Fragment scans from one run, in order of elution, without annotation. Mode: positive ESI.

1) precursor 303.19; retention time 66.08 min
91.055=296 173.060=400 205.122=215 212.237=229 215.106=9999
216.110=1020 229.122=646 243.138=243 285.184=2108 286.187=355

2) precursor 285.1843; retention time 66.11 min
147.080=340 173.059=677 187.075=412 187.111=235 197.096=349
200.082=208 205.122=439 215.106=9999 216.109=1284 225.126=204
229.122=1059 243.137=362 257.189=331 267.174=633 285.184=3029

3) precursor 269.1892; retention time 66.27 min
83.086=133 145.064=148 157.064=868 158.068=88 171.080=480
185.096=245 187.111=79 189.127=125 199.111=3886 200.114=502
213.127=1288 214.132=150 215.143=323 227.142=795 228.149=148
241.158=219 269.189=9999

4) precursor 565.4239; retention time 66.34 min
59.050=281 69.070=268 81.070=324 83.086=291 102.985=464
109.101=233 120.995=950 147.080=293 173.059=402 197.095=218
205.122=792 215.106=9999 216.109=1188 229.122=786 243.137=313
257.189=255 262.252=412 267.173=383 285.184=2257 286.187=366

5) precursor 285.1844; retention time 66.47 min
95.086=584 109.101=419 113.974=213 147.080=228 148.865=216
173.059=808 187.075=236 187.111=225 197.096=626 199.111=254
205.122=696 215.106=9999 216.109=1161 225.127=680 227.164=276
227.199=376 229.122=1131 243.137=270 245.078=205 257.190=777
267.174=1830 285.184=6450

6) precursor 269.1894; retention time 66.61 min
83.086=141 145.064=125 157.064=873 171.080=478 185.096=217
189.127=125 199.111=3952 200.115=498 213.127=1256 214.131=152
215.143=278 227.142=818 228.150=130 228.232=91 241.158=236
254.166=85 269.189=9999

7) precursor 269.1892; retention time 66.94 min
55.055=100 83.086=175 145.064=150 157.064=794 158.068=82
171.080=485 185.096=229 189.127=117 199.111=3740 200.115=493
213.127=1223 214.132=130 215.143=303 227.142=760 228.151=168
228.231=100 241.158=211 254.166=82 269.189=9999

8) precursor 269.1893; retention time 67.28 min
83.086=162 145.065=137 157.064=716 158.068=88 171.080=490
185.096=218 189.127=128 199.111=3847 200.115=506 213.127=1201
214.131=135 215.143=281 227.143=865 228.149=135 228.232=106
241.158=219 269.189=9999

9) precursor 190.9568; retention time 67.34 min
106.905=304 108.904=9999 149.023=1244 149.930=9916 167.941=307
190.957=288

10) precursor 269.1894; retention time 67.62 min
83.086=175 145.064=123 157.064=793 158.068=88 171.080=415
185.096=246 189.127=116 199.111=3816 200.115=504 213.127=1232
214.131=136 215.143=311 227.142=864 228.147=125 228.232=142
241.158=235 253.158=89 254.164=100 269.189=9999

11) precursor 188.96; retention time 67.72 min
105.954=256 106.905=9721 129.091=1564 147.931=9999 149.023=729
165.941=326 188.957=325

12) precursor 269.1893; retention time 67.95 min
55.055=86 83.086=163 145.064=120 157.064=834 171.080=481
185.096=214 189.127=127 199.111=4021 200.115=458 213.127=1225
214.131=159 215.143=347 227.142=843 228.148=128 228.232=143
241.158=177 253.158=83 254.166=88 269.189=9999

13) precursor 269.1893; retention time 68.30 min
55.055=109 83.086=131 145.064=198 157.064=743 171.080=463
185.096=200 189.127=130 199.111=3747 200.115=482 213.127=1307
214.132=122 215.143=311 227.143=804 228.148=124 228.232=125
241.158=212 269.189=9999

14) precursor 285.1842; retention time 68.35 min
72.944=301 83.086=264 95.086=397 109.101=399 113.975=363
133.086=258 147.080=270 171.080=334 173.060=336 187.075=307
187.111=445 197.096=386 199.110=257 205.122=1245 215.106=9999
216.110=1048 216.988=751 225.127=864 227.163=269 227.200=384
229.122=1774 240.231=370 243.138=377 245.078=798 257.189=1064
267.173=2778 267.210=383 285.184=7157

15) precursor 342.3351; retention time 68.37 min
81.070=233 283.228=208 283.262=9999 284.266=1697 301.140=366
342.335=1174

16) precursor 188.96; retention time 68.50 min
106.905=9999 129.091=1040 147.931=9779 149.023=579 165.941=269
188.957=264

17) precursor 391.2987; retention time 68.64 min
55.055=334 57.071=873 67.055=408 69.070=4663 71.086=640
81.070=485 83.086=1745 95.086=356 109.101=326 149.023=9999
150.027=864 171.080=384 173.096=1691 211.111=444 223.111=303
225.127=321 237.127=343 239.142=283 247.147=414 251.142=570
265.158=1603 266.166=5956 267.173=1382 391.301=1311

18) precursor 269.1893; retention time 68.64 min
83.086=159 145.064=133 157.064=884 171.080=450 185.096=219
189.127=131 199.111=3823 200.115=499 213.127=1278 214.132=137
215.143=266 227.142=809 228.148=136 228.232=147 241.158=226
269.189=9999

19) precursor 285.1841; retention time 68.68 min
147.080=302 173.059=757 187.075=403 187.111=217 197.096=334
200.083=227 205.122=407 215.106=9999 216.109=1241 225.127=304
229.122=1097 243.138=393 257.189=413 267.174=819 285.184=3235

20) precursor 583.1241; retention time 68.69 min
81.070=330 95.086=392 97.101=468 209.044=7685 210.048=696
221.025=515 267.174=383 269.189=804 298.075=1470 299.071=8168
300.075=954 474.086=1052 475.083=9999 476.086=2226

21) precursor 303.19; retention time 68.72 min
91.055=393 147.080=211 173.059=422 187.075=244 205.122=391
212.237=447 215.106=9999 216.110=1135 229.122=867 243.137=321
257.189=215 285.184=2510 286.188=456

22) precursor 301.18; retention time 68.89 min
81.070=234 95.086=309 203.106=1284 205.122=9999 206.125=1017
215.106=274 231.101=1935 241.158=262 261.109=528 268.182=293
269.043=1760 270.047=252 273.184=684 283.059=2966 283.168=1038
284.062=246 301.179=1053

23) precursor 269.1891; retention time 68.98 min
83.086=163 145.064=137 157.064=846 171.080=513 185.096=212
189.127=116 199.111=3935 200.115=451 213.127=1321 214.134=123
215.143=314 227.142=866 228.148=118 228.232=149 241.158=217
269.189=9999

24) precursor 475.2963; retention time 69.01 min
57.071=227 69.070=293 72.945=286 87.045=260 89.060=614
90.056=207 95.086=234 148.866=303 153.003=1384 171.014=869
251.046=3979 252.050=236 265.132=231 307.108=9999 308.111=1280
363.170=9467 364.174=1900 433.307=286 455.901=207

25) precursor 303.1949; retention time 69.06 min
147.080=226 173.059=503 187.075=226 205.122=388 215.106=9999
216.109=1267 229.122=785 243.137=334 257.189=258 285.184=2666
286.187=502

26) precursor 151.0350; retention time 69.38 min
68.983=427 73.065=234 78.999=397 79.018=392 82.014=2859
83.015=275 86.993=1567 88.005=1870 88.023=422 89.060=341
97.010=451 100.024=3894 101.025=353 105.003=1712 110.009=7470
111.009=733 111.020=506 115.964=1404 118.035=231 123.040=363
124.076=267 128.019=9999 129.019=937 133.974=649 138.980=380
146.029=333 151.035=828

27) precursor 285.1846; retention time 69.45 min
63.000=734 81.070=850 84.960=874 88.953=642 95.086=1097
98.984=748 125.000=898 160.976=1069 173.059=833 187.111=666
197.132=580 202.932=2057 215.106=9999 216.110=1310 220.943=5021
221.944=661 229.122=1598 229.158=677 238.953=1987 243.137=926
243.174=1183 256.894=576 257.189=3652 258.193=685 267.174=3460
267.210=1282 268.176=661 285.184=7973

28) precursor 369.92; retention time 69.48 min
81.070=297 84.960=204 86.097=203 95.086=322 109.101=230
124.087=9999 186.922=226 214.917=2356 216.950=285 232.928=1412
240.917=309 327.077=521 328.080=506

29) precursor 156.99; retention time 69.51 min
56.965=5034 69.070=330 74.931=233 74.938=1149 92.948=902
97.065=328 97.954=215 97.992=2746 104.031=284 115.964=9999
116.002=510 116.071=257 133.049=269 133.974=568 139.075=204

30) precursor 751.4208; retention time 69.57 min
67.055=397 69.070=385 81.070=1039 95.086=851 154.941=357
184.073=2561 192.957=310 210.967=1555 214.917=448 228.978=460
232.928=326 291.773=303 317.178=1122 319.194=469 333.171=365
334.176=315 335.188=967 337.202=439 353.199=364 399.160=942
453.171=4912 454.175=906 455.186=9154 456.190=1359 471.181=8407
472.184=743 473.197=9999 474.200=1423

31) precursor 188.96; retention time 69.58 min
84.960=2143 88.953=1110 102.970=500 103.962=226 106.905=9999
106.963=321 121.973=440 124.983=655 125.986=695 129.979=455
133.988=873 142.994=759 143.996=206 146.996=264 147.931=9809
149.023=2732 165.007=234 165.941=320

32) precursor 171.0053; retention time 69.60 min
69.070=760 71.952=631 72.045=506 83.086=403 84.960=464
87.956=292 88.953=9999 89.071=807 93.070=447 106.963=2778
107.086=494 111.009=577 111.081=418 112.006=1328 112.978=421
119.018=341 124.974=843 125.096=463 128.023=457 128.951=431
129.019=1059 129.979=1383 130.017=2063 130.050=373 130.966=395
135.116=299 147.989=330 153.091=462

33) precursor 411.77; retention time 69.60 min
67.055=388 69.070=1721 81.070=757 83.086=683 86.097=1444
93.070=316 95.086=667 107.086=413 109.101=388 125.000=324
155.010=339 163.015=372 173.096=362 175.111=268 186.922=415
191.106=699 214.917=9999 215.920=403 216.950=469 232.928=6147
250.938=1036 255.943=432 319.193=2298 320.197=507 321.209=614
321.227=330 337.203=1016 339.219=532

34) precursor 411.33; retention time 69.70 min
57.071=281 67.055=438 69.070=1743 81.070=772 83.086=684
84.960=259 86.097=1459 95.086=705 107.086=369 109.101=385
163.015=356 173.096=264 186.922=451 191.106=657 214.917=9999
215.921=296 216.950=447 232.928=6415 250.938=1219 255.944=429
269.189=278 319.193=2125 320.197=476 321.209=317 337.203=1125
339.220=393 393.314=369 411.325=391

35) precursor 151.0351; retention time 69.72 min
68.983=468 73.065=294 78.999=342 79.018=829 82.014=3064
83.015=281 86.026=219 86.993=1774 88.005=1534 88.023=1055
89.060=352 97.010=353 100.025=3903 101.025=384 105.003=1533
110.009=7504 111.009=700 111.020=301 115.964=1017 118.035=239
123.040=231 128.019=9999 129.019=901 133.974=489 138.980=292
146.029=327 151.035=531

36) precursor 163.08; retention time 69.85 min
57.071=222 82.014=6791 84.960=340 89.060=598 100.025=9999
105.034=1196 118.035=663 119.054=277 123.040=1512

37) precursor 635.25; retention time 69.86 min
81.070=644 89.060=228 184.073=235 192.957=317 210.967=901
214.917=1432 228.978=345 232.928=801 319.193=997 337.203=260
399.159=255 417.714=243 454.174=210 455.186=9247 456.190=1478
473.197=9999 474.201=1539

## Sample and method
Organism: Aspergillus wentii
Mass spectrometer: Q Exactive
Study: FAC-MS A terreus
Tags: FAC-MS
Repository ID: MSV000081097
